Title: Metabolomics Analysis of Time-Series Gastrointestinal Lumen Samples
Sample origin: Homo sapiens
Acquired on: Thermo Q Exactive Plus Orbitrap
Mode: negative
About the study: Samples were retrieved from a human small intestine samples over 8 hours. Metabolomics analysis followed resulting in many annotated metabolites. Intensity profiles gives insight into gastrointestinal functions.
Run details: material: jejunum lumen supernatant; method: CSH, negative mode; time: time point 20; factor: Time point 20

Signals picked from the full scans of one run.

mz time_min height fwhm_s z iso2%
441.2792 4.52 9.9e4 2 - -
226.0896 4.53 1.2e5 4 - -
287.9104 4.53 1.0e5 9 - -
478.9321 4.53 9.2e4 5 - -
212.1031 4.53 9.0e4 2 - -
213.0217 4.54 1.3e5 5 - -
212.0549 4.55 4.2e5 9 - -
220.0190 4.55 1.9e5 2 - -
196.0238 4.55 1.2e5 4 - -
474.8521 4.55 8.3e4 7 - -
391.3024 4.55 6.8e4 14 - -
118.0282 4.55 1.6e5 3 - -
215.0809 4.55 1.1e5 3 - -
211.2246 4.56 1.7e5 3 - -
135.0342 4.57 2.1e5 9 - -
213.0178 4.57 1.3e5 2 - -
486.8987 4.57 1.2e5 2 - -
215.0809 4.57 8.4e4 8 - -
213.1352 4.58 1.5e5 8 - -
220.0189 4.61 1.3e5 4 - -
358.9449 4.61 1.4e5 8 - -
137.0260 4.63 1.7e5 2 - -
370.8672 4.64 1.3e5 3 - -
209.0033 4.64 1.1e5 3 - -
492.3606 4.64 1.5e5 2 - -
201.0242 4.65 1.0e5 3 - -
118.9679 4.65 9.2e4 5 - -
214.0639 4.66 1.3e5 3 - -
287.9104 4.66 9.8e4 6 - -
270.8972 4.66 8.9e4 4 - -
353.3413 4.66 1.7e5 3 - -
775.5960 4.68 1.5e5 4 - -
135.0343 4.69 2.3e5 7 - -
414.8859 4.69 1.4e5 3 - -
215.0809 4.69 7.3e4 5 - -
268.9004 4.71 1.2e5 3 - -
146.9644 4.71 1.0e5 6 - -
300.9112 4.72 8.7e4 4 - -
209.9334 4.72 9.8e4 6 - -
297.9965 4.73 1.6e5 4 - -
175.9517 4.73 1.1e5 2 - -
230.0479 4.73 9.6e4 12 - -
496.8888 4.74 1.1e5 12 - -
846.6334 4.74 2.2e5 2 1 -
394.2615 4.74 1.6e5 4 - -
445.2200 4.75 2.7e5 31 - -
447.2168 4.75 1.5e5 1 - -
212.0133 4.75 5.2e5 3 - -
212.0516 4.75 2.0e5 24 - -
137.0259 4.75 1.6e5 5 - -
214.0646 4.75 1.4e5 7 - -
374.8934 4.76 1.4e5 9 - -
212.0995 4.76 1.3e5 3 - -
139.0054 4.76 3.3e5 6 - -
414.8859 4.76 1.5e5 11 - -
201.0242 4.76 6.4e4 3 - -
215.0811 4.76 6.3e4 6 - -
212.0959 4.78 2.3e5 5 - -
146.0232 4.79 1.0e5 2 - -
216.0757 4.79 9.9e4 2 - -
236.9703 4.80 1.3e5 5 - -
486.8984 4.80 1.1e5 1 - -
212.0549 4.81 4.0e5 12 - -
484.3289 4.81 9.8e4 3 - -
118.9679 4.82 1.0e5 2 - -
426.9319 4.83 1.2e5 5 - -
334.1056 4.83 1.0e5 3 - -
404.8959 4.83 1.1e5 3 - -
287.9104 4.83 1.0e5 2 - -
215.0809 4.83 9.7e4 3 - -
305.0221 4.84 2.5e5 26 - -
387.0251 4.84 1.4e5 3 - -
366.9924 4.84 1.1e5 4 - -
482.3319 4.85 2.5e5 3 - -
393.2945 4.85 1.5e5 8 - -
470.2672 4.85 1.1e5 5 - -
648.3688 4.85 6.3e4 6 - -
262.0200 4.85 2.4e5 35 - -
403.3567 4.86 5.0e5 3 1 -
533.4208 4.86 2.5e5 2 - -
325.1832 4.86 2.4e5 8 - -
284.2667 4.86 1.9e5 7 - -
299.0051 4.86 1.8e5 22 - -
196.0237 4.86 1.2e5 2 - -
440.9477 4.86 1.1e5 7 - -
612.3917 4.86 1.1e5 4 - -
287.9933 4.86 1.1e5 5 - -
265.1468 4.86 1.0e5 4 - -
143.0196 4.87 1.0e5 7 - -
164.0450 4.87 6.3e4 8 - -
230.0478 4.87 2.0e5 6 - -
269.0875 4.87 1.2e5 3 - -
298.1290 4.88 3.3e5 5 - -
166.0314 4.88 2.8e5 8 - -
316.1031 4.88 2.2e5 4 - -
465.3235 4.88 2.0e5 2 - -
212.0993 4.88 2.0e5 6 - -
658.3979 4.88 1.5e5 2 - -
220.0190 4.88 1.4e5 7 - -
256.0819 4.88 1.3e5 4 - -
114.9347 4.88 1.1e5 7 - -
433.3339 4.89 5.8e5 5 1 -
393.2830 4.89 2.6e5 7 - -
291.0065 4.89 2.5e5 8 - -
445.3524 4.89 2.3e5 6 1 -
198.0581 4.89 2.2e5 28 - -
619.4605 4.89 1.1e5 5 - -
293.1748 4.89 6.4e5 5 1 -
244.0635 4.89 4.6e5 7 - -
419.3183 4.89 3.1e5 5 - -
126.0908 4.89 1.1e5 2 - -
417.3207 4.89 9.8e4 4 - -
264.0156 4.89 6.3e4 16 - -
449.3108 4.90 5.4e5 6 1 -
344.1342 4.90 2.6e5 6 - -
256.2352 4.90 2.1e5 16 - -
471.3829 4.90 1.9e5 3 1 -
672.4136 4.90 1.8e5 4 1 -
493.3578 4.90 1.8e5 3 - -
227.2006 4.90 1.6e5 7 - -
577.4128 4.90 1.6e5 4 - -
358.9938 4.90 1.2e5 5 - -
405.3025 4.90 1.2e5 3 - -
322.8930 4.90 6.8e4 3 - -
286.1106 4.90 6.7e4 6 - -
370.2428 4.91 1.5e5 3 - -
274.1801 4.91 1.0e5 5 - -
215.0808 4.91 6.2e4 2 - -
139.0054 4.91 4.1e5 12 - -
383.1735 4.91 1.1e5 3 - -
332.2696 4.91 1.0e5 7 - -
119.0234 4.92 9.6e4 5 - -
129.0903 4.92 6.5e4 7 - -
116.9269 4.92 1.2e5 3 - -
218.0053 4.93 1.3e5 6 - -
215.0811 4.93 1.1e5 2 - -
197.0473 4.93 1.5e5 5 - -
118.0282 4.93 1.4e5 7 - -
135.0343 4.94 3.1e5 10 - -
501.4142 4.94 1.2e5 3 - -
156.9794 4.94 1.1e5 2 - -
366.9922 4.94 1.0e5 10 - -
276.9906 4.94 6.3e4 13 - -
240.9445 4.95 9.7e4 10 - -
215.0805 4.96 7.2e4 2 - -
373.0090 4.97 1.8e5 8 - -
213.0219 4.97 1.3e5 6 - -
213.1360 4.98 1.4e5 5 - -
915.5964 4.98 1.0e5 2 - -
640.4303 4.98 1.0e5 2 - -
115.9191 4.98 9.4e4 20 - -
447.2169 4.98 1.4e5 3 - -
639.4282 4.98 1.3e5 2 - -
1227.7442 4.98 9.5e4 1 - -
471.3830 4.98 9.4e4 4 - -
211.2259 4.99 2.1e5 5 - -
474.8525 5.00 9.1e4 2 - -
344.9292 5.00 1.3e5 6 - -
544.4485 5.02 3.9e5 4 1 42
297.9965 5.02 1.5e5 8 - -
404.8959 5.02 1.2e5 3 - -
568.4931 5.03 1.3e5 3 - -
486.8980 5.03 1.2e5 2 - -
310.9010 5.03 2.1e5 9 - -
418.9115 5.03 1.3e5 2 - -
199.1692 5.03 1.2e5 5 - -
214.0641 5.04 1.4e5 6 - -
330.9990 5.04 1.0e5 5 - -
118.9679 5.04 9.9e4 1 - -
233.9230 5.05 1.9e5 10 - -
210.9303 5.06 5.0e5 9 - -
286.9109 5.06 4.9e5 9 - -
483.3256 5.06 4.4e5 2 - -
445.2201 5.06 3.5e5 4 1 -
288.9076 5.06 3.1e5 9 - -
439.2820 5.06 2.7e5 2 - -
220.0190 5.06 2.4e5 2 - -
394.2617 5.06 1.9e5 2 - -
268.9004 5.06 1.3e5 2 - -
409.2434 5.06 1.3e5 5 - -
334.1056 5.06 1.2e5 2 - -
116.0238 5.06 1.0e5 3 - -
559.3059 5.06 6.5e4 2 - -
139.0054 5.06 5.6e5 11 - -
159.9741 5.06 1.8e5 17 - -
297.1518 5.06 1.5e5 5 - -
265.1469 5.06 1.2e5 3 - -
445.3522 5.07 3.2e5 3 - -
325.1829 5.07 2.9e5 4 - -
311.1675 5.07 2.9e5 5 - -
171.1012 5.07 2.4e5 11 - -
393.2937 5.07 2.3e5 3 - -
137.0260 5.07 2.1e5 3 - -
213.0195 5.07 1.6e5 12 - -
288.0297 5.07 1.3e5 5 - -
212.0549 5.08 4.6e5 11 - -
344.1343 5.08 3.3e5 6 - -
913.5376 5.08 2.9e5 4 1 -
923.4972 5.08 2.6e5 3 1 88
817.5196 5.08 2.3e5 4 - -
